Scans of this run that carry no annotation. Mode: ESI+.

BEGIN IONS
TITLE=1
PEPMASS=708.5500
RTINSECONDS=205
95.0880 123
98.0630 143
107.0896 84
108.0488 89
109.1050 110
123.1215 97
126.0574 278
135.1225 96
137.1378 118
144.0676 91
149.1366 102
162.0808 533
180.0910 988
181.1005 83
191.1815 132
204.0905 186
222.1038 286
672.5237 250
673.5373 101
690.5463 667
691.5432 343
708.5540 999
END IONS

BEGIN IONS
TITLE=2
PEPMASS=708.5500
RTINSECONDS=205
95.0871 90
98.0647 129
109.1044 53
121.1051 65
123.1200 76
126.0589 238
137.1362 104
144.0697 138
149.1370 61
162.0807 596
163.1519 95
180.0910 999
186.0845 57
191.1848 74
204.0921 138
222.1026 261
654.5276 51
672.5316 174
673.5331 75
690.5439 691
691.5458 238
708.5547 975
END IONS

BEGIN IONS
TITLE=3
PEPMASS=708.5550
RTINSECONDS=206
95.0889 120
98.0635 89
108.0483 70
109.1055 78
123.1208 61
126.0588 236
135.1195 77
137.1375 60
144.0704 105
162.0808 559
163.0832 60
163.1542 90
180.0921 899
186.0809 66
191.1852 75
204.0912 175
222.1024 282
672.5270 212
673.5347 78
690.5441 629
691.5443 261
708.5538 999
END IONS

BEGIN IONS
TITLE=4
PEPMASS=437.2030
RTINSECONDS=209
70.0704 55
95.0624 153
116.0369 44
116.0903 56
138.0706 999
139.0753 57
158.1177 98
303.1242 55
318.8733 92
437.1967 259
END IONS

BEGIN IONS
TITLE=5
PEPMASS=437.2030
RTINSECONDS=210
95.0667 53
116.0727 104
119.0844 113
138.0720 999
139.0748 110
276.2023 43
437.2068 272
END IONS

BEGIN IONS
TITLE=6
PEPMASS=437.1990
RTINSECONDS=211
81.0510 45
95.0640 101
119.0148 59
138.0705 999
139.0756 118
156.0777 68
212.1302 70
304.1355 40
END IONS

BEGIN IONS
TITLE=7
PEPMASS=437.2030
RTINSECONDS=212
69.0504 41
75.0308 42
95.0631 143
95.0705 53
107.0158 38
111.0856 39
115.0570 85
138.0710 618
162.0644 39
207.1995 42
210.8910 42
235.9568 88
247.0791 74
255.0876 42
260.8957 125
276.2180 39
303.1259 83
303.1521 42
311.8316 127
345.8218 44
363.8357 71
437.1971 999
END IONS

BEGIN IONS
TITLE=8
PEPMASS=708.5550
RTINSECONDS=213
126.0577 65
144.0706 103
162.0801 999
163.0845 55
163.1536 50
180.0909 445
191.1841 53
204.0928 45
222.1036 135
672.5306 137
690.5381 399
691.5440 145
708.5491 631
END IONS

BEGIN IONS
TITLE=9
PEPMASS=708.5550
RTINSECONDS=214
95.0906 40
98.0624 48
108.0476 45
126.0584 126
144.0706 96
162.0807 999
163.1540 42
180.0923 306
191.1850 47
204.0945 41
222.1022 113
672.5373 75
690.5422 219
691.5468 96
708.5553 383
END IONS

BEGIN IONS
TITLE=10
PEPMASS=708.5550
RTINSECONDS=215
95.0881 51
98.0642 41
126.0596 75
144.0697 101
162.0807 999
163.0845 54
180.0924 218
204.0911 48
222.1025 70
672.5311 69
690.5448 169
708.5537 173
END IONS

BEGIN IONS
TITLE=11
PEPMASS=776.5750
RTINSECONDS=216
88.0831 83
124.0787 129
130.1090 80
142.0909 125
150.0945 90
154.0926 72
159.1129 83
166.0920 70
168.1059 71
196.1017 110
214.1122 971
232.1226 608
250.1343 207
274.1361 189
292.1456 115
704.5427 161
740.5474 216
741.5612 78
758.5713 753
759.5671 214
760.5690 102
776.5831 999
END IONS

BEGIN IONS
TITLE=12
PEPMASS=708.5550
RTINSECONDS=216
84.0483 60
95.0903 41
98.0648 57
126.0593 52
144.0692 73
162.0811 999
180.0913 171
222.1036 63
672.5386 43
690.5457 134
691.5537 46
708.5518 209
END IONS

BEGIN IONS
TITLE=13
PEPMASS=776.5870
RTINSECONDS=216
88.0778 40
100.0810 45
124.0776 104
128.0724 44
142.0914 93
154.0919 54
166.0892 60
203.0836 59
214.1129 999
215.1167 88
232.1234 577
250.1344 217
274.1373 117
698.6745 40
722.5400 56
740.5667 120
758.5687 483
759.5742 190
760.5832 74
END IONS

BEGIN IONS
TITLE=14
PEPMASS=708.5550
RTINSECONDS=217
84.0465 59
95.0911 46
126.0592 57
144.0688 112
162.0804 999
163.0793 68
180.0890 186
222.1068 64
672.5407 42
690.5460 98
691.5475 57
708.5543 208
END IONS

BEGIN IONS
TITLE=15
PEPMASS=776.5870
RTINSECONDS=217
88.0781 117
95.0895 44
112.0794 62
142.0917 51
143.0952 44
150.0951 45
154.0895 45
166.0891 132
196.0995 71
214.1132 999
215.1168 95
232.1244 579
233.1267 42
250.1351 112
274.1356 161
292.1487 55
740.5526 259
741.5624 161
758.5712 690
759.5740 310
760.5551 50
776.5797 821
END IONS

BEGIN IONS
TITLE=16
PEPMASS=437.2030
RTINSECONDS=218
81.0137 39
95.0645 82
96.0697 36
107.0880 59
138.0581 45
138.0698 122
139.1508 50
144.0861 39
147.0257 40
149.0838 37
151.1207 73
151.1331 87
152.0780 37
152.1418 47
156.0812 300
160.0154 39
196.9926 42
201.0942 37
303.1224 109
350.2054 43
409.3185 39
437.2003 999
END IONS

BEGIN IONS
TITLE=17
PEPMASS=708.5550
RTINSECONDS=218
72.0465 77
95.0898 77
98.0621 70
126.0599 164
144.0703 178
159.1140 63
162.0805 999
163.0836 158
180.0927 369
186.0814 42
189.1557 45
204.0942 120
222.0987 70
654.5308 61
672.5239 134
690.5599 134
691.5469 124
708.5601 378
END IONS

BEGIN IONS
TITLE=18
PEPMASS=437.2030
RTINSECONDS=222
106.0360 15
119.9813 18
138.0706 17
138.0826 19
140.1475 15
151.1251 37
171.0045 15
184.0781 21
199.0482 17
212.9549 62
227.8580 16
229.1629 29
236.1658 18
252.0732 38
255.2915 15
259.8762 15
303.1273 112
305.1295 31
331.1917 16
378.8466 15
407.1810 15
437.1991 999
END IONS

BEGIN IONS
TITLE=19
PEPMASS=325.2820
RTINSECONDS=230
209.8801 999
210.8831 79
227.8892 397
228.8909 46
245.8993 117
END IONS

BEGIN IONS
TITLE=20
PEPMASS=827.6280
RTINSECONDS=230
139.1179 10
263.1524 6
281.1601 7
299.1647 10
773.1791 5
809.5801 5
809.6296 30
811.7650 7
827.6299 999
END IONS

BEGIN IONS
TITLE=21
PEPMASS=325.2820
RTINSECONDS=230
88.0225 139
107.0907 49
209.8795 999
210.8807 72
227.8883 486
228.8880 61
245.9012 87
END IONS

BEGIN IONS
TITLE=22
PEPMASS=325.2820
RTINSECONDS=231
167.0801 52
209.8786 999
210.8801 100
227.8892 267
228.8824 88
245.8994 65
END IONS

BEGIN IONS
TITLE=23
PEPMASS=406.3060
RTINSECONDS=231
106.0700 59
108.0835 197
124.0785 127
134.0639 885
136.0789 999
137.0838 109
152.0747 563
388.2965 185
END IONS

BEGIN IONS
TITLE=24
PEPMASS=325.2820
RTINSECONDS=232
93.0721 60
95.0885 63
123.1200 40
148.0670 69
207.8860 80
209.8804 999
210.8803 184
227.8895 504
245.9007 264
247.9029 51
248.9665 60
END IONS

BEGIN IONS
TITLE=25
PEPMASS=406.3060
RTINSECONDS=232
106.0684 47
108.0841 143
124.0806 155
134.0639 887
135.0681 94
136.0797 999
137.0852 74
152.0748 594
153.0794 43
388.2943 136
END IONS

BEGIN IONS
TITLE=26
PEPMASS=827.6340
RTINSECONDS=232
124.1147 34
135.0947 15
179.1181 27
183.0882 13
184.0923 14
215.1287 13
245.1426 13
281.1490 14
282.1668 12
347.9404 15
472.3616 12
539.8525 12
543.0931 23
588.4680 12
615.9185 13
652.7576 15
658.8856 13
754.5607 15
810.6187 13
810.6794 13
811.4970 12
827.6232 999
END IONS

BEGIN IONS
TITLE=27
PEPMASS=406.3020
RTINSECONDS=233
108.0839 184
124.0788 162
134.0643 999
135.0699 53
136.0791 881
137.0819 59
152.0761 562
153.0772 44
388.2921 157
389.2954 47
END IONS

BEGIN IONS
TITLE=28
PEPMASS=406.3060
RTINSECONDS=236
79.0589 40
91.0550 59
108.0836 260
110.0634 72
123.0698 59
124.0801 253
134.0642 875
134.0999 49
136.0796 999
137.0836 112
138.0687 61
152.0744 819
153.0766 43
160.0790 46
161.0919 49
171.8088 54
174.0949 47
250.1395 62
314.2421 55
318.8571 46
388.2891 107
389.2971 58
END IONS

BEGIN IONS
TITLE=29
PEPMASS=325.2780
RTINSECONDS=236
207.8815 69
209.8796 999
210.8792 132
227.8936 414
232.1646 74
END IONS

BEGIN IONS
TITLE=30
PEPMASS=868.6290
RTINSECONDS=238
165.0853 43
254.1076 46
782.5783 89
800.5809 999
801.5812 401
802.5829 84
850.6177 140
851.6143 70
END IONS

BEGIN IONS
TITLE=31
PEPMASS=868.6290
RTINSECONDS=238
254.1080 52
314.1283 41
782.5732 94
800.5801 999
801.5814 401
802.5847 42
850.6201 107
851.6227 65
END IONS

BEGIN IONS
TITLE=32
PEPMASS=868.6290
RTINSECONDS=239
254.1103 68
782.5696 80
800.5798 999
801.5768 474
802.5927 103
850.6157 183
851.6263 73
END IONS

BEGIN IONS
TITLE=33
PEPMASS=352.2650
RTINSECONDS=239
81.0462 679
81.0728 101
81.1098 115
95.0610 121
119.0964 41
121.0451 60
137.1105 79
138.0706 999
139.0717 179
144.0051 50
150.0550 47
156.0973 89
209.8901 64
211.0874 43
223.0840 47
243.2128 45
251.8925 47
278.8493 57
334.1685 152
END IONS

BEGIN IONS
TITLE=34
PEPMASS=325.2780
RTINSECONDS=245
85.0773 63
93.0748 42
121.1025 43
167.0664 181
185.0752 52
209.8793 999
210.8767 248
227.8901 442
228.8976 40
240.2391 41
245.8969 61
END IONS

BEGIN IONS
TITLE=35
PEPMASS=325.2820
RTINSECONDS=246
85.0794 204
116.0699 50
167.0630 44
209.8780 999
210.8752 46
227.8886 362
245.9036 42
END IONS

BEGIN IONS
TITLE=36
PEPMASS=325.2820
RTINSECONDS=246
85.0793 286
95.0878 63
167.0587 46
192.8725 68
207.8834 41
209.8788 999
210.8800 152
225.8870 55
227.8890 464
245.9029 59
298.9484 45
END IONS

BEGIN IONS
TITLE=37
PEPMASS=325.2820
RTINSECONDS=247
85.0807 389
91.0597 48
131.0829 43
167.0656 55
207.8840 70
209.8794 999
210.8871 82
227.8896 584
245.9050 118
268.2925 79
END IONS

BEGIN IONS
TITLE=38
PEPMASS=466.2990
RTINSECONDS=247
79.0590 105
81.0762 192
83.0884 70
91.0566 81
93.0749 57
95.0895 153
97.1064 106
98.9887 102
107.0879 90
109.1039 214
111.1152 46
121.1045 300
135.1222 121
149.1395 74
294.2875 378
325.2821 999
326.2854 203
END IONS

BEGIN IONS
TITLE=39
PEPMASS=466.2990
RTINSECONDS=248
69.0733 71
77.0439 187
79.0521 62
81.0743 215
83.0889 72
93.0729 59
95.0898 65
97.1056 158
98.9902 117
107.0875 104
109.1014 74
121.1074 80
124.0211 61
135.1186 160
155.0178 66
174.0301 72
294.2849 310
325.2821 999
326.2843 170
347.8212 149
390.7960 96
461.3160 96
END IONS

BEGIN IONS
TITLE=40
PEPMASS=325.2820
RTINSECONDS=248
85.0797 359
116.0543 62
131.0830 51
207.8837 124
209.8801 999
210.8743 41
227.8894 543
END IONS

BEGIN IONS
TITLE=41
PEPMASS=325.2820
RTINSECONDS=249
71.0676 42
85.0805 268
88.0246 265
116.0547 155
209.8786 999
210.8817 102
225.8974 68
227.8891 655
245.8951 181
268.2970 83
END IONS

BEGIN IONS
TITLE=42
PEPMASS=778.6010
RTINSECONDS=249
150.0964 20
154.0901 18
196.1033 65
214.1141 199
232.1240 193
233.1268 18
250.1349 349
251.1368 36
274.1355 88
292.1441 79
724.5660 29
742.5706 141
743.5736 43
760.5831 435
761.5871 149
762.5887 23
778.5933 999
END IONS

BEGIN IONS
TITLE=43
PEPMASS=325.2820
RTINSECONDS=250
59.9933 45
61.9917 70
81.0748 58
85.0795 349
85.0938 73
88.0254 516
116.0558 388
134.0061 55
209.8813 999
225.8986 63
227.8897 618
245.8970 221
245.9705 61
END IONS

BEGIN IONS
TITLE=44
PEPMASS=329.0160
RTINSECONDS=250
59.9957 164
77.0435 79
85.0111 71
85.0819 119
88.0255 999
116.0569 811
148.0291 114
167.0778 249
209.8776 981
210.8823 54
210.8948 99
211.8745 183
227.8887 599
228.8920 193
228.9245 96
229.8962 132
240.2713 58
245.8972 426
246.9018 116
247.8952 83
251.2619 54
278.8850 104
END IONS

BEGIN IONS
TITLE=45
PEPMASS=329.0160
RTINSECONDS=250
59.9928 61
88.0246 999
89.0288 117
90.0221 104
102.0622 41
116.0566 420
117.0593 130
118.0534 63
209.8792 252
210.8768 182
211.8779 129
212.9569 56
227.8941 148
245.8944 116
END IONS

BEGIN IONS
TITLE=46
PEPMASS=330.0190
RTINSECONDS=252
59.9875 103
59.9954 166
61.9879 63
88.0256 999
89.0242 84
90.0203 272
116.0551 870
117.0600 67
136.0051 155
167.0740 64
167.9214 44
210.8831 80
211.8719 46
212.8736 47
212.9585 90
227.8881 99
229.8888 46
243.0850 69
END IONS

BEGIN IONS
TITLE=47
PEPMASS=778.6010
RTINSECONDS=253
95.0667 61
109.1083 63
114.0944 60
124.0788 61
126.0933 74
130.0913 51
154.0865 59
168.1040 80
214.1138 701
215.1210 80
232.1227 267
250.1382 325
274.1366 92
292.1465 53
554.3652 50
724.5721 71
742.5724 173
743.5200 86
743.5862 53
760.5905 749
761.5942 222
778.6007 999
END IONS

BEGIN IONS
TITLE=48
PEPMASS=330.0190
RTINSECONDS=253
59.9923 196
88.0257 999
89.0312 49
90.0213 87
116.0563 434
117.0575 98
148.0283 40
150.0270 47
179.9818 70
210.8817 62
211.8776 171
226.1715 72
227.8845 46
228.1095 41
229.8868 134
278.8887 117
END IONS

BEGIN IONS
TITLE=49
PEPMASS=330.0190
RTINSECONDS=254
88.0250 999
90.0198 134
116.0569 413
117.0574 47
118.0589 76
179.9772 77
210.8770 119
211.8871 125
212.9693 67
227.8897 44
END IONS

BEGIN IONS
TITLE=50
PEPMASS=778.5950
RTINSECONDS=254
95.0872 49
107.0880 56
113.0809 46
116.0561 50
142.0922 68
168.1087 80
214.1141 903
232.1270 457
233.1254 91
250.1356 378
251.1397 136
262.1330 58
274.1336 215
292.1491 116
402.1578 50
724.5677 66
742.5663 72
742.6574 88
760.5918 247
761.6036 260
762.5912 49
778.5921 999
END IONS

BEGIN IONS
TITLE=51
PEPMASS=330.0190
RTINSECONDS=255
59.9937 183
88.0247 999
89.0250 102
90.0225 162
116.0579 540
117.0616 69
118.0525 189
210.8764 94
211.8746 110
211.8947 58
END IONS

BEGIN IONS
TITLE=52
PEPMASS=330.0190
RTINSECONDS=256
59.9930 65
88.0253 999
89.0303 61
90.0213 170
91.0602 43
116.0549 377
118.0519 66
179.9795 45
210.8761 47
211.8760 49
212.9644 80
227.8922 68
228.8916 48
229.8871 68
229.9059 49
278.8891 47
288.1236 56
END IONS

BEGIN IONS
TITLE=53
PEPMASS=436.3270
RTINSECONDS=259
81.0491 105
95.0563 60
95.0637 176
134.0619 50
138.0704 999
139.0754 111
END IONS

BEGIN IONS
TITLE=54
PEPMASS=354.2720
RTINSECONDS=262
79.0597 97
80.0573 100
84.0827 185
91.0567 57
94.0690 47
95.0857 85
96.0861 178
98.0996 241
105.0765 51
107.0898 85
108.0738 44
108.0874 44
121.1078 40
126.1299 66
140.1470 999
141.1484 76
141.1617 42
258.8913 40
294.2499 91
END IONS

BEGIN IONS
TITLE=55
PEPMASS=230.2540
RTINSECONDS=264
77.0426 260
95.0529 386
96.0564 146
105.0392 216
106.0369 62
108.0250 208
151.0431 999
152.0470 140
END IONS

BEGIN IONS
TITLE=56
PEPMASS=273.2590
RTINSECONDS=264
65.0439 49
71.0882 342
72.0512 75
79.0572 121
81.0769 57
88.0258 63
92.0273 87
105.0744 47
106.9825 49
107.0605 49
109.1060 97
122.0973 49
149.9294 55
150.9549 55
158.1317 105
165.9165 49
212.2424 699
213.2452 53
230.2525 999
231.2549 243
255.2517 101
259.1075 51
END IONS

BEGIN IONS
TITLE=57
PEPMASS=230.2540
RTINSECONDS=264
77.0429 251
78.0451 51
95.0525 320
96.0573 43
105.0381 217
106.0407 45
108.0235 168
151.0437 999
152.0480 111
END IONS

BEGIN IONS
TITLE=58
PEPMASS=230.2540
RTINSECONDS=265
77.0418 261
95.0531 354
105.0373 200
106.0402 44
108.0236 116
123.0494 44
151.0435 999
152.0479 164
END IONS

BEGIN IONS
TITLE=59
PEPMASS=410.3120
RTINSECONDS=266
81.0485 180
95.0645 90
138.0717 999
139.0693 46
139.0851 43
156.0814 218
END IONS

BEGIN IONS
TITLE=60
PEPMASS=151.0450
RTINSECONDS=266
65.0440 163
69.0008 143
72.9386 107
80.0274 489
95.0510 823
95.0846 47
96.0590 62
99.9620 49
101.9628 53
107.0134 51
108.0242 999
108.0774 158
109.0706 64
117.9582 312
122.9646 83
125.0441 47
END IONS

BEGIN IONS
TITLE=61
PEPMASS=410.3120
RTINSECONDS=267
81.0490 150
95.0639 55
138.0697 999
139.0792 56
156.0812 278
END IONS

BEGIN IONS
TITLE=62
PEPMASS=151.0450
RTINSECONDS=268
65.0369 118
66.0424 84
67.0553 87
70.0066 49
77.0437 48
78.0483 44
80.0306 529
80.0569 63
81.0276 42
81.0749 51
86.9448 44
91.0501 42
95.0519 419
96.0577 105
97.9536 48
108.0232 999
108.0311 181
109.0309 91
119.0196 44
123.0503 53
135.0373 44
151.0484 137
END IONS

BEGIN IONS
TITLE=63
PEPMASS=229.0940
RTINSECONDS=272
77.0421 187
95.0525 235
105.0363 211
108.0252 109
151.0435 999
152.0462 82
END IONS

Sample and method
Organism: Burkholderia glumae
MS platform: Xevo G2 Q-Tof
Preparation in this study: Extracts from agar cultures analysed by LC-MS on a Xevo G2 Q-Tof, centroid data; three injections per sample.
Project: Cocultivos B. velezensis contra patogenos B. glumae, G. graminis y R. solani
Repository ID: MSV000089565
